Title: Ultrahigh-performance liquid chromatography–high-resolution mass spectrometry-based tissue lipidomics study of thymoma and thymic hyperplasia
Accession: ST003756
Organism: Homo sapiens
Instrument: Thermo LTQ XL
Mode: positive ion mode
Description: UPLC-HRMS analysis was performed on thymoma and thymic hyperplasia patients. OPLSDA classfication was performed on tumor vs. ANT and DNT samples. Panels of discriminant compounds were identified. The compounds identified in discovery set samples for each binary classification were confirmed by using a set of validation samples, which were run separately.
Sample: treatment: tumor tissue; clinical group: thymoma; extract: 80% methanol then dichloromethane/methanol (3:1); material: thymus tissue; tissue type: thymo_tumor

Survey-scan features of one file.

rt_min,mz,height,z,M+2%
0.10,102.127,2.9e5,-,-
0.34,102.127,3.1e5,-,-
0.48,118.086,1.5e5,-,-
0.51,104.106,4.4e7,1,-
0.51,146.117,4.2e5,-,-
0.51,218.138,1.9e5,-,-
0.52,162.112,9.1e6,1,-
0.52,204.123,5.6e6,1,-
0.52,102.127,3.5e6,1,2
0.52,132.076,2.4e6,-,-
0.52,174.938,2.2e6,1,-
0.52,158.964,1.2e6,-,-
0.52,118.086,1.1e6,-,-
0.52,317.241,2.6e5,-,-
0.52,232.154,2.5e5,-,-
0.52,160.133,1.9e5,-,-
0.54,104.106,4.6e7,1,-
0.54,102.127,3.8e6,1,2
0.54,105.110,2.4e6,1,-
0.54,116.070,9.7e5,1,-
0.54,357.137,5.3e5,1,-
0.54,321.182,5.1e5,1,-
0.54,126.021,3.0e5,-,-
0.54,154.058,1.5e5,-,-
0.54,365.156,1.5e5,1,-
0.54,199.990,1.4e5,-,-
0.54,310.912,1.4e5,-,-
0.55,162.112,8.8e6,1,-
0.55,132.076,2.4e6,1,-
0.55,322.191,2.1e6,1,1
0.55,190.912,1.4e6,-,-
0.55,137.045,8.8e5,1,7
0.55,147.076,7.8e5,1,-
0.55,148.060,7.4e5,-,-
0.55,324.206,6.5e5,1,-
0.55,130.159,4.7e5,1,-
0.55,170.032,2.5e5,-,-
0.55,326.886,2.4e5,-,-
0.55,235.180,2.1e5,-,-
0.55,129.065,1.8e5,-,-
0.55,203.150,1.6e5,-,-
0.55,269.088,1.5e5,1,-
0.55,182.081,1.3e5,-,-
0.57,166.086,6.8e5,1,-
0.57,218.211,5.6e5,1,-
0.57,175.001,3.9e5,-,-
0.57,123.055,2.4e5,-,-
0.57,114.066,2.1e5,-,-
0.57,262.237,1.3e5,1,-
0.58,132.101,2.4e6,1,-
0.58,116.070,8.7e5,1,-
0.58,490.278,5.2e5,1,-
0.58,188.175,4.6e5,1,-
0.58,120.065,2.1e5,-,-
0.58,175.119,1.6e5,-,-
0.58,106.049,1.3e5,-,-
0.60,425.136,5.0e6,1,2
0.60,118.086,1.1e6,1,-
0.60,246.243,8.3e5,1,-
0.60,811.306,2.2e5,1,10
0.60,290.268,1.9e5,1,-
0.60,126.102,1.8e5,-,-
0.60,122.924,1.8e5,-,-
0.60,100.075,1.4e5,-,-
0.61,404.207,2.7e6,1,1
0.61,839.341,1.2e6,1,7
0.61,518.310,1.1e6,1,-
0.61,387.179,2.1e5,1,-
0.62,453.167,6.8e6,1,2
0.64,432.238,8.7e6,1,1
0.64,867.372,1.6e6,1,8
0.64,415.211,1.0e6,1,1
0.64,362.326,5.0e5,1,-
0.65,274.274,5.1e7,1,1
0.65,104.106,5.0e6,-,-
0.65,318.300,3.5e6,1,1
0.65,688.479,2.4e6,1,4
0.67,460.269,3.3e6,1,2
0.67,560.332,1.5e5,1,-
0.67,644.449,1.4e5,1,-
0.68,304.299,1.3e6,1,-
0.68,230.248,8.8e5,1,-
0.68,274.282,4.0e5,1,-
0.70,518.286,4.6e5,1,-
0.70,274.280,3.8e5,1,-
0.70,286.310,2.3e5,1,-
0.70,534.280,2.0e5,1,-
0.73,104.106,4.2e6,-,-
0.73,272.259,8.3e5,1,-
0.73,132.101,5.3e5,-,-
0.74,346.331,1.2e6,1,-
0.74,390.356,1.7e5,1,-
0.76,302.305,3.4e6,1,1
0.76,132.076,4.6e5,-,-
0.76,542.322,1.9e5,1,-
0.77,500.276,1.3e6,1,-
0.77,296.258,7.9e5,1,-
0.77,341.316,3.6e5,1,-
0.77,638.328,2.4e5,1,-
0.77,332.331,2.4e5,1,-
0.77,280.263,1.8e5,1,-
0.77,343.331,1.7e5,-,-
0.77,334.214,1.7e5,-,-
0.79,568.339,4.8e6,1,-
0.79,468.307,3.1e5,1,-
0.79,564.247,2.1e5,1,-
0.79,389.111,1.8e5,1,-
0.79,548.272,1.3e5,1,-
0.80,526.292,1.6e7,1,-
0.80,368.425,8.5e5,1,-
0.80,1051.576,3.6e5,1,21
0.80,582.294,3.5e5,1,-
0.80,444.331,2.1e5,1,-
0.80,465.260,1.3e5,1,-
0.82,544.339,2.7e7,1,5
0.82,494.324,1.1e6,1,1
0.82,1069.624,6.9e5,1,27
0.82,400.305,1.6e5,-,-
0.82,524.274,1.2e5,-,-
0.83,1027.579,2.9e6,1,-
0.83,1045.626,2.4e6,1,-
0.83,104.106,8.5e5,-,-
0.83,1087.669,2.9e5,1,-
0.83,114.177,1.5e5,-,-
0.85,502.292,4.7e7,1,-
0.85,1003.580,8.5e6,1,13
0.85,111.510,5.0e5,-,-
0.85,1021.623,4.4e5,1,-
0.85,111.622,2.6e5,-,-
0.85,503.308,1.3e5,-,-
0.86,520.339,6.9e6,1,-
0.88,570.354,1.8e6,1,-
0.88,1029.593,1.5e6,1,-
0.88,330.336,6.0e5,1,-
0.88,300.289,4.1e5,1,-
0.88,979.575,2.3e5,1,-
0.88,502.326,1.5e5,1,-
0.89,546.353,7.9e6,1,3
0.89,478.292,1.9e6,1,2
0.89,1047.635,4.1e5,1,17
0.91,528.307,7.5e6,1,-
0.91,356.351,2.3e5,-,-
0.92,504.305,6.5e6,1,2
0.92,997.623,4.2e5,1,30
0.92,400.341,3.3e5,1,-
0.92,524.297,1.8e5,1,-
0.94,572.370,2.2e6,1,3
0.94,1031.607,4.0e5,1,29
0.94,1023.638,2.2e5,1,-
0.96,496.339,2.8e7,1,4
0.96,530.322,1.2e7,1,4
0.96,1025.655,5.5e5,1,11
0.96,991.670,3.5e5,1,12
0.96,1059.637,2.0e5,1,20
0.96,594.374,1.7e5,1,-
0.96,1051.668,1.6e5,1,15
0.98,522.354,1.2e7,1,4
0.98,1017.685,2.7e5,1,12
0.98,534.293,1.9e5,1,5
0.99,454.292,2.0e6,1,1
0.99,496.325,2.0e5,1,-
0.99,1009.623,1.5e5,1,18
0.99,975.637,1.4e5,1,18
1.01,480.308,5.4e6,1,2
1.01,548.369,1.1e6,1,3
1.02,409.341,1.7e5,1,-
1.02,636.421,1.3e5,1,-
1.04,506.322,3.7e5,1,-
1.04,326.378,3.0e5,1,-
1.05,358.368,1.1e6,1,-
1.07,559.518,4.6e5,1,3
1.08,280.263,1.1e6,1,1
1.08,554.174,2.6e5,1,12
1.08,601.333,2.1e5,1,4
1.08,510.354,2.0e5,1,-
1.08,297.290,2.0e5,1,-
1.08,618.360,1.7e5,1,-
1.10,482.360,5.7e5,1,-
1.10,532.338,3.4e5,1,2
1.10,438.297,2.8e5,1,-
1.10,408.292,2.4e5,1,-
1.12,428.373,7.5e5,1,1
1.12,508.375,6.0e5,1,2
1.12,526.312,4.6e5,1,-
1.13,457.374,1.7e5,1,-
1.16,399.368,1.3e5,1,-
1.18,354.311,5.2e5,1,-
1.18,104.106,3.2e5,-,-
1.18,622.406,2.0e5,1,-
1.19,464.321,2.4e5,1,6
1.21,256.263,2.5e5,1,-
1.22,524.370,8.7e6,1,4
1.22,274.274,1.0e6,1,1
1.22,537.534,2.9e5,1,3
1.24,550.385,2.6e5,1,4
1.24,1047.733,1.4e5,1,-
1.26,104.106,4.6e5,1,-
1.27,563.550,2.5e6,1,5
1.27,282.279,2.5e6,1,1
1.27,304.261,3.9e5,1,-
1.27,299.305,3.8e5,1,-
1.27,320.235,1.3e5,1,-
1.29,508.338,1.8e5,-,-
1.30,482.323,6.6e6,1,3
1.30,415.352,1.4e5,1,-
1.32,104.106,4.1e5,-,-
1.32,963.640,2.7e5,1,9
1.33,344.261,9.6e5,1,2
1.35,369.310,1.9e5,1,-
1.35,240.268,1.5e5,1,-
1.36,370.277,2.8e5,1,2
1.41,102.127,1.5e5,-,-
1.44,628.194,2.2e5,1,18
1.46,104.106,3.0e5,-,-
1.48,510.390,1.7e5,1,3
1.53,466.328,5.7e5,1,1
1.60,102.127,2.0e5,-,-
1.68,102.127,2.0e5,-,-
1.74,790.558,1.6e5,1,5
1.77,492.352,4.8e5,1,2
1.77,567.581,3.6e5,1,3
1.79,284.295,4.1e5,1,-
1.80,593.597,7.0e5,1,4
1.82,310.310,8.4e5,1,1
1.82,619.613,7.0e5,1,6
1.82,327.336,1.5e5,1,-
1.89,456.440,2.3e5,1,2
2.01,372.293,5.6e5,1,3
2.10,102.127,2.1e5,-,-
2.17,102.127,2.1e5,-,-
2.26,102.127,2.1e5,-,-
2.28,431.178,3.4e5,1,2
2.48,102.127,2.3e5,-,-
2.52,102.127,2.2e5,-,-
2.67,102.127,2.2e5,-,-
2.71,240.268,1.6e5,1,-
2.85,774.564,3.9e5,1,5
2.87,790.559,3.5e5,1,6
2.89,772.549,4.4e5,1,-
2.89,800.579,2.9e5,1,6
2.91,796.548,1.9e5,1,2
2.93,814.558,1.6e5,1,3
2.94,816.574,1.4e5,1,3
2.94,338.341,1.3e5,1,-
2.96,798.564,4.2e5,1,-
2.96,484.471,1.8e5,1,2
3.21,670.467,2.1e5,1,4
3.23,102.127,2.4e5,1,-
3.34,102.127,2.3e5,-,-
3.40,516.425,3.2e5,1,2
3.45,102.127,2.3e5,-,-
3.57,798.564,3.2e5,1,3
3.64,177.033,1.4e5,-,-
3.70,824.579,1.4e5,1,4
3.83,102.127,2.2e5,-,-
3.84,268.300,1.6e5,1,1
3.94,102.127,2.3e5,-,-
3.97,102.127,2.3e5,-,-
4.01,698.498,2.5e5,1,5
4.01,670.467,1.3e5,1,6
4.03,102.127,2.5e5,-,-
4.08,798.564,1.8e5,1,3
4.19,429.372,7.6e5,1,2
4.23,102.127,2.3e5,-,-
4.26,476.409,9.9e5,1,2
4.26,431.351,8.7e5,1,2
4.28,818.590,1.8e5,1,-
4.32,102.127,2.3e5,-,-
4.35,102.127,2.5e5,-,-
4.35,802.595,2.0e5,1,6
4.41,800.579,2.0e5,1,-
4.44,512.503,4.4e6,1,6
4.44,102.127,2.4e5,-,-
4.47,102.127,2.5e5,-,-
4.51,102.127,2.5e5,-,-
4.51,826.595,2.1e5,1,6
4.56,538.518,4.0e5,1,3
4.58,102.127,2.6e5,-,-
4.58,462.145,1.5e5,1,12
4.61,802.595,1.3e5,1,-
4.70,698.498,2.0e5,1,6
4.79,800.579,1.3e5,1,3
4.81,544.456,1.1e6,1,4
4.81,516.425,4.5e5,1,2
4.81,838.558,1.3e5,1,-
4.83,102.127,2.4e5,-,-
4.85,854.570,7.0e5,1,11
4.92,548.518,1.7e5,1,3
4.95,826.596,2.8e5,1,-
4.97,675.544,1.8e6,1,8
4.99,804.554,3.3e5,1,6
4.99,102.127,2.4e5,-,-
5.08,102.127,2.3e5,-,-
5.13,701.559,2.6e6,1,9
5.18,754.538,8.6e5,1,7
5.22,830.570,2.7e6,1,14
5.27,704.522,2.1e5,1,4
5.37,900.560,6.8e5,1,7
5.37,804.553,1.2e5,1,-
5.39,790.559,3.6e5,1,6
5.43,730.539,3.5e6,1,10
5.43,780.555,3.2e6,1,12
5.43,102.127,3.2e5,-,-
5.43,826.595,3.2e5,1,3
5.45,856.585,8.6e5,1,8
5.51,788.523,3.6e5,1,7
5.53,369.351,1.9e5,1,3
5.55,121.122,1.3e5,-,-
5.56,806.570,1.8e7,1,14
5.56,237.091,3.6e5,1,-
5.56,177.033,2.3e5,1,-
5.58,311.013,2.1e5,1,-
5.61,832.584,1.0e6,1,8
5.68,756.555,6.6e6,1,12
5.73,689.559,2.6e6,1,7
5.75,102.127,3.5e5,1,-
5.79,856.584,2.4e5,1,-
5.83,876.560,1.0e6,1,8
5.83,102.127,1.9e5,-,-
5.86,782.570,1.7e7,1,13
5.86,902.576,1.3e6,1,8
5.93,832.585,2.6e6,1,12
5.93,768.554,7.7e5,1,6
5.95,764.523,1.1e6,1,7
5.98,540.534,2.4e6,1,5
6.03,852.560,9.1e5,1,7
6.05,794.568,2.6e5,1,6
6.05,788.541,1.3e5,1,-
6.09,536.164,1.2e6,1,29
6.09,102.127,2.1e5,-,-
6.11,719.569,4.4e5,1,5
6.13,878.575,4.1e5,1,6
6.16,240.268,5.8e5,1,-
6.16,283.299,2.3e5,1,2
6.17,241.252,1.7e5,1,-
6.21,572.487,2.3e5,1,3
6.22,544.456,2.4e5,1,3
6.22,266.284,1.9e5,1,-
6.24,744.554,9.8e5,1,6
6.24,740.522,4.2e5,1,7
6.27,806.610,1.3e5,1,39
6.30,806.571,2.2e7,1,-
6.38,770.569,3.8e5,1,7
6.39,832.584,5.6e6,1,14
6.39,858.600,1.2e6,1,9
6.41,576.549,2.5e5,1,4
6.46,792.591,6.1e5,1,7
6.47,878.574,3.2e5,1,7
6.47,102.127,1.8e5,-,-
6.50,510.487,1.8e5,1,3
6.58,703.546,2.2e5,1,10
6.64,703.576,3.6e7,1,10
6.64,706.538,4.5e6,1,5
6.72,536.502,1.4e5,1,-
6.77,764.524,1.7e6,1,5
6.82,782.571,5.9e7,1,13
6.85,782.607,4.3e5,1,13
6.85,782.533,3.6e5,1,14
6.85,729.590,2.5e5,1,12
6.85,782.620,1.9e5,1,29
6.85,782.634,1.3e5,1,21
6.88,790.535,3.4e5,1,11
6.88,783.599,1.7e5,1,-
6.90,782.540,4.1e5,1,12
6.90,808.546,1.7e5,1,14
6.90,808.613,1.6e5,1,-
6.94,808.585,2.5e7,1,14
6.97,808.555,1.4e5,-,-
6.99,732.554,1.4e7,1,11
7.09,834.600,2.3e6,1,8
7.15,758.571,7.0e7,1,12
7.15,168.462,1.8e5,-,-
7.15,168.573,1.6e5,-,-
7.18,758.549,5.6e5,1,12
7.18,758.602,5.1e5,1,13
7.18,758.631,2.1e5,1,15
7.21,758.595,4.9e5,1,14
7.21,758.535,4.4e5,1,15
7.21,759.598,2.5e5,1,-
7.21,759.537,2.0e5,1,-
7.22,758.525,1.4e5,-,-
7.27,836.541,4.7e5,1,9
7.28,758.540,3.4e5,-,-
7.28,758.607,3.1e5,-,-
7.28,700.571,2.8e5,1,-
7.28,784.550,2.1e5,1,12
7.28,784.623,1.5e5,-,-
7.33,784.557,2.3e5,-,-
7.37,740.524,3.5e6,1,7
7.39,792.588,9.4e5,1,8
7.44,766.539,3.9e6,1,8
7.44,705.590,2.0e6,1,7
7.44,818.605,1.3e6,1,9
7.44,854.573,3.1e5,1,9
7.44,780.553,2.2e5,1,-
7.49,798.600,1.6e6,1,7
7.51,796.582,1.3e5,1,-
7.54,860.614,3.7e5,1,11
7.54,824.613,2.5e5,1,9
7.55,904.592,4.3e6,1,12
